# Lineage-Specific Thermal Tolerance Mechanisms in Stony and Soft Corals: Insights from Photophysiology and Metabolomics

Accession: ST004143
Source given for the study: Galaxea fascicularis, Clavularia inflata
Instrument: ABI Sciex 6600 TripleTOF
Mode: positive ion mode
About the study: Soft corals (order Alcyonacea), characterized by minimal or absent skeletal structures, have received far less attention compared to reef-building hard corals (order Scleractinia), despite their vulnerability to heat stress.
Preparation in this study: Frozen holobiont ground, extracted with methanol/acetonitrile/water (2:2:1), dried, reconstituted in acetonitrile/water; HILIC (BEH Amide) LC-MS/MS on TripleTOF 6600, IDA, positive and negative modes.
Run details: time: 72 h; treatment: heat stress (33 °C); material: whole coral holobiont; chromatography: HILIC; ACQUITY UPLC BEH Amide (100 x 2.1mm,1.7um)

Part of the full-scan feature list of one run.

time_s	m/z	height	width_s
371	838.812	3.1e6	5
371	904.783	3.1e6	4
371	890.942	3.0e6	4
371	880.822	2.9e6	5
371	896.853	2.8e6	3
371	769.799	2.8e6	3
371	748.794	2.6e6	3
371	1058.672	2.6e6	5
371	475.867	2.5e6	3
371	168.100	2.5e6	4
371	540.831	2.4e6	3
371	663.835	2.4e6	3
371	463.882	2.3e6	6
371	930.726	2.2e6	5
371	938.863	2.2e6	4
371	899.726	2.2e6	5
371	581.831	2.2e6	3
371	789.796	1.9e6	3
371	679.014	1.9e6	3
371	1164.637	1.8e6	6
371	962.825	1.8e6	3
371	847.734	1.8e6	3
371	793.764	1.8e6	6
371	530.829	1.8e6	6
371	553.313	1.7e6	4
371	906.763	1.6e6	5
371	109.026	1.6e6	3
371	647.296	1.5e6	4
371	1070.652	1.5e6	4
371	796.240	1.4e6	7
371	940.725	1.3e6	4
371	1006.682	1.3e6	5
371	354.895	1.3e6	7
371	1010.750	1.2e6	3
371	860.213	1.2e6	7
371	426.987	1.1e6	12
371	772.756	1.1e6	3
371	984.685	1.1e6	6
371	1078.674	1.0e6	4
371	71.659	9.5e5	3
